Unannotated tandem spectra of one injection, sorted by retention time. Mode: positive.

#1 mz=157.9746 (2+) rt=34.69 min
- 57.9351 [66]
- 75.9453 [47]
- 93.9559 [62]
- 98.9612 [41]
- 98.9753 [255]
- 116.9719 [1000]
- 116.9859 [215]
- 131.9954 [91]
- 134.9586 [113]
- 134.9965 [101]
- 152.9692 [387]
- 170.9798 [57]
- 175.9852 [47]

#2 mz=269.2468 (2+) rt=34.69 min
- 55.0546 [113]
- 57.0702 [286]
- 67.0544 [80]
- 68.9972 [46]
- 69.0700 [275]
- 71.0856 [96]
- 79.0542 [42]
- 81.0699 [177]
- 83.0855 [275]
- 85.1013 [50]
- 93.0699 [99]
- 95.0856 [177]
- 97.0649 [91]
- 97.1012 [173]
- 107.0856 [117]
- 109.1013 [100]
- 111.0077 [178]
- 111.0805 [51]
- 111.1169 [66]
- 121.1012 [141]
- 123.1170 [67]
- 125.0962 [58]
- 135.1169 [180]
- 137.1325 [30]
- 139.0027 [1000]
- 139.1118 [51]
- 149.1326 [117]
- 157.0133 [320]
- 163.1483 [68]
- 177.1640 [28]
- 185.1327 [24]
- 209.1326 [28]
- 213.0760 [44]
- 219.2105 [96]
- 237.2207 [47]
- 251.1791 [34]

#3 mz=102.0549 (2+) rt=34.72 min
- 56.0498 [1000]
- 57.0702 [99]
- 58.0654 [23]
- 58.0735 [124]
- 60.0446 [206]
- 60.0810 [134]
- 74.0600 [71]
- 84.0444 [269]
- 84.0808 [30]
- 102.0550 [191]

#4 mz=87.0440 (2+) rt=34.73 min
- 59.0494 [178]
- 59.0607 [88]
- 69.0335 [87]
- 70.0652 [984]
- 87.0441 [1000]

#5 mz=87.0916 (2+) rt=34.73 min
- 59.0494 [106]
- 59.0606 [52]
- 69.0336 [33]
- 70.0652 [589]
- 87.0917 [1000]

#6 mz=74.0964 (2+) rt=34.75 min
- 56.0498 [135]
- 57.0338 [254]
- 59.0368 [12]
- 74.0964 [1000]

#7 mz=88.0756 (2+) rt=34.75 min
- 56.0497 [10]
- 60.0447 [30]
- 70.0652 [248]
- 71.0492 [10]
- 71.0686 [11]
- 72.9981 [36]
- 88.0757 [1000]

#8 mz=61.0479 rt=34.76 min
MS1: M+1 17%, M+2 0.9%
- 61.0417 [166]
- 61.0480 [1000]

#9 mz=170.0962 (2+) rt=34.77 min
- 68.0495 [11]
- 70.0652 [18]
- 91.6218 [13]
- 92.0494 [86]
- 93.0573 [75]
- 111.0917 [173]
- 112.0755 [5]
- 153.0697 [8]
- 170.0964 [1000]
- 175.9719 [5]

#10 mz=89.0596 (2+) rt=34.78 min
- 52.3147 [23]
- 58.0290 [50]
- 58.7532 [24]
- 70.0085 [27]
- 70.6565 [27]
- 72.0444 [122]
- 72.0807 [27]
- 81.0153 [27]
- 89.0597 [1000]
- 103.1386 [32]

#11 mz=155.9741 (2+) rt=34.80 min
- 58.0654 [34]
- 70.9579 [293]
- 72.9371 [52]
- 88.9684 [112]
- 90.9477 [57]
- 111.9844 [361]
- 113.1074 [23]
- 114.9476 [26]
- 129.9951 [93]
- 132.9583 [854]
- 150.9689 [1000]
- 155.9742 [80]
- 168.9793 [21]
- 173.9847 [59]

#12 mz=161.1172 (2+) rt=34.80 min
- 51.7011 [25]
- 53.4432 [31]
- 54.8103 [32]
- 54.8767 [29]
- 55.0545 [55]
- 55.9665 [27]
- 57.0292 [28]
- 57.0701 [138]
- 59.0605 [36]
- 60.2881 [35]
- 61.0286 [44]
- 67.2885 [31]
- 69.6870 [28]
- 70.0808 [33]
- 70.2984 [31]
- 71.0291 [36]
- 87.0441 [1000]
- 91.0543 [53]
- 105.0698 [292]
- 115.0542 [49]
- 116.0614 [33]
- 117.0699 [48]
- 118.9674 [59]
- 119.0190 [42]
- 119.0856 [246]
- 119.9674 [114]
- 120.0654 [39]
- 122.6960 [36]
- 124.1680 [36]
- 124.2001 [36]
- 133.0648 [680]
- 133.1013 [207]
- 133.4757 [36]
- 144.1019 [49]
- 145.0867 [43]
- 179.1903 [39]

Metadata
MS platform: Thermo Exactive Plus Orbitrap
Run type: blank
Method: HILIC, positive mode
Study: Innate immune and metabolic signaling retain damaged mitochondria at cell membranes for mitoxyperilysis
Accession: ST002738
